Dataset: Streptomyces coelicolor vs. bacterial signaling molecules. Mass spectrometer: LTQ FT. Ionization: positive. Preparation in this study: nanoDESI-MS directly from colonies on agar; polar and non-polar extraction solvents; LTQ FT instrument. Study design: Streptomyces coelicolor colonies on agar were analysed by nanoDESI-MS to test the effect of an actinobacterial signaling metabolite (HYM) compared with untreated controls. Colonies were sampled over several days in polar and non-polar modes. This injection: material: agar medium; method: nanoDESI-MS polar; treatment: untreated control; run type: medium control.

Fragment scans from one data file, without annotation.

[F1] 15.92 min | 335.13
148.02:10 166.09:8 214.11:17 217.06:12 229.10:12 237.08:11 242.19:22 244.89:8 286.25:15 289.19:9 290.22:19 291.21:10 306.13:9 316.07:100 317.09:73 318.08:9 325.50:18 326.18:13

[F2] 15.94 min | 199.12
85.88:4 104.90:11 108.99:9 124.97:7 137.95:7 141.92:5 151.98:30 152.97:23 153.99:13 154.95:20 162.93:14 168.95:8 169.95:32 171.08:8 179.87:83 180.98:100 182.04:7 191.01:6

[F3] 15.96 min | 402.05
319.15:10 321.60:8 329.15:24 335.86:7 343.10:28 346.11:13 353.86:7 369.23:11 372.22:10 379.50:8 380.75:24 382.32:7 383.89:22 385.10:26 388.36:14 390.60:10 392.75:43 393.45:100

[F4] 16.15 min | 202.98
69.83:5 85.88:40 112.83:29 130.04:3 131.92:25 142.07:2 142.87:48 156.96:8 158.07:6 168.32:2 173.10:3 174.19:4 175.10:7 184.01:4 185.01:100

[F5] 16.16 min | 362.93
197.00:9 214.94:10 230.06:10 231.07:45 245.02:12 246.05:10 249.09:49 256.33:12 273.13:10 300.31:26 317.11:11 318.16:15 332.14:15 344.06:100 345.05:75 346.07:24 352.92:17 353.58:14

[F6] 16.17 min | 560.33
217.12:14 245.00:45 316.16:21 342.26:14 392.18:55 413.27:13 428.19:16 430.14:29 431.11:17 446.18:20 461.26:19 470.09:24 515.31:22 516.17:13 541.20:90 542.19:100 543.26:39 550.40:19

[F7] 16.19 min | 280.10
109.76:4 134.87:4 136.87:5 150.09:8 166.41:5 177.22:3 189.78:3 204.84:55 206.00:100 208.40:5 234.05:3 249.94:6 253.14:3 262.14:8 263.08:32

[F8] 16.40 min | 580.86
370.13:16 433.23:22 451.18:17 452.24:13 465.26:12 466.28:18 467.24:13 510.22:11 516.31:10 518.28:11 536.20:25 544.43:10 550.24:13 562.18:100 563.21:85 564.32:19 570.78:24 571.50:18

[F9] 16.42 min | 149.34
101.89:20 103.84:12 107.90:3 120.91:3 129.86:100 130.92:36 131.94:5 132.90:42

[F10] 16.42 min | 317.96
128.94:11 129.93:6 136.94:12 146.98:17 148.00:11 158.08:8 186.08:8 205.01:14 227.99:18 229.05:9 256.22:100 271.98:8 274.12:7 282.11:11 299.07:50 300.07:88 301.07:8 308.40:14

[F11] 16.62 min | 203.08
68.99:3 69.78:11 85.87:54 112.80:39 114.06:5 116.10:3 129.92:3 131.88:45 142.82:59 143.82:3 156.97:19 158.17:4 174.35:3 175.14:7 184.03:4 184.92:100 186.06:6 193.57:7

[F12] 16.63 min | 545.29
397.28:11 398.23:7 413.21:9 415.25:9 416.21:12 429.22:17 447.24:24 448.31:8 500.14:21 501.22:16 514.10:13 515.22:9 521.92:8 526.16:100 527.19:74 528.17:21 534.81:28 535.67:23

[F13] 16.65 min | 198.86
69.85:3 83.97:3 86.01:2 135.91:2 137.08:2 137.99:11 152.02:31 152.97:13 153.99:8 154.94:9 162.97:23 168.01:2 168.98:4 169.97:22 171.05:4 179.92:100 180.94:49 182.11:2

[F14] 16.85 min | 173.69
69.87:13 71.82:6 85.96:44 86.91:100 100.89:17 104.99:29 115.91:15 126.99:7 128.02:50 128.99:31 129.81:8 130.99:12 145.04:49 146.03:25 154.95:16 156.00:40 160.46:9 165.12:17

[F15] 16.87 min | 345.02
115.95:52 163.98:4 175.07:4 196.97:4 199.06:5 213.01:11 226.99:100 228.04:16 228.97:65 229.97:4 244.99:3 247.01:5 298.17:3 310.15:4 326.17:43 327.09:25 328.16:10 335.35:6

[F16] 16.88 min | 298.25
117.99:17 135.89:100 208.97:13 210.05:17 210.98:34 225.08:13 251.05:13 252.07:14 253.04:22 254.12:15 255.09:13 267.00:60 268.06:13 271.02:45 279.05:69 280.04:70 281.09:55 289.04:25

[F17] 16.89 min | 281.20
136.08:9 136.91:5 150.92:7 154.11:8 155.95:5 185.01:6 193.16:14 207.14:5 218.20:14 234.03:18 236.19:8 236.81:5 251.17:15 252.21:44 253.04:25 254.13:12 262.02:64 263.14:100

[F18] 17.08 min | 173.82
69.99:16 85.96:26 86.86:100 101.00:24 105.03:29 113.90:13 127.10:21 127.92:68 129.02:33 130.95:44 145.01:57 145.93:44 155.00:59 156.00:39 157.04:15 160.50:13 163.98:14 165.07:20

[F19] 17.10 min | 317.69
128.95:17 129.91:10 136.89:22 146.93:22 148.00:12 202.96:14 205.08:18 228.01:17 229.07:10 256.14:81 272.08:18 282.07:16 298.25:15 299.09:70 300.12:100 301.12:10 307.82:16 308.41:11

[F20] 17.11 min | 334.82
147.87:10 214.10:8 217.12:8 229.12:12 237.12:6 242.22:22 245.06:6 272.16:7 286.32:12 289.15:8 290.18:18 291.11:9 298.12:7 304.12:10 316.06:100 317.05:44 324.98:22 326.02:16

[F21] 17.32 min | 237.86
109.90:17 137.89:41 139.92:43 146.06:16 163.96:25 165.92:75 166.93:22 167.93:24 190.95:34 191.99:25 192.99:13 194.03:28 208.02:13 209.02:100 210.09:13 219.00:70 220.01:70 228.06:17

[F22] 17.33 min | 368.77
174.00:11 237.00:15 239.96:20 241.18:18 251.08:8 253.13:14 255.10:17 256.24:7 308.10:17 323.32:26 324.19:24 338.29:23 339.16:8 346.73:9 350.09:100 351.11:81 352.16:19 360.77:12

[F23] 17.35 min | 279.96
85.88:3 103.90:24 115.87:16 119.90:3 135.95:7 148.96:4 165.96:6 204.85:100 205.93:5 220.87:28 233.97:2 250.00:4 261.04:10 262.01:31 263.11:7 271.03:3

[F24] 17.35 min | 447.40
203.01:30 226.10:20 228.05:17 229.05:13 244.07:85 245.05:27 267.00:64 316.19:13 334.14:15 342.20:12 350.17:26 357.12:20 403.22:16 411.24:16 428.21:100 429.14:88 430.16:32 437.44:14

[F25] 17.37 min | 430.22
201.09:22 298.19:5 300.08:7 301.14:8 316.20:32 339.02:5 369.16:5 383.29:7 385.13:29 386.26:8 393.15:11 399.27:5 401.18:12 402.13:6 411.18:100 412.24:45 419.74:4 420.29:9

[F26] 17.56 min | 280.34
85.89:14 103.87:67 115.88:85 119.99:21 135.98:21 165.88:24 181.98:10 204.85:56 206.00:15 220.93:73 232.99:18 235.07:13 236.07:12 251.04:9 261.00:47 262.01:100 263.03:30 270.34:11

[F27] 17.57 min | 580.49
301.09:100 433.17:10 450.23:8 451.16:14 464.28:7 466.26:10 467.14:9 510.28:7 520.25:7 535.27:20 536.36:12 543.19:6 561.27:56 562.26:62 563.27:25 564.34:6 570.35:8 570.86:7

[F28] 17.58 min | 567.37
338.13:5 353.07:5 437.19:8 438.19:6 439.11:6 453.23:12 455.25:5 468.19:43 469.20:5 471.26:5 522.23:7 523.23:100 524.24:10 548.17:40 549.28:38 550.21:27 556.73:5 557.43:8

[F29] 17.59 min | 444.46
227.03:3 229.11:5 230.09:11 231.00:14 244.06:100 245.11:4 247.09:4 263.10:3 278.98:11 324.12:4 328.16:6 329.18:4 330.14:3 348.07:4 425.24:15 426.25:19 427.16:15 435.00:4

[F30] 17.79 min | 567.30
353.22:7 420.12:5 452.27:5 453.28:11 454.26:6 468.23:43 469.25:6 471.09:10 479.20:9 506.21:5 522.08:7 523.22:100 524.25:12 536.26:8 548.25:36 549.27:39 550.22:20 558.28:6
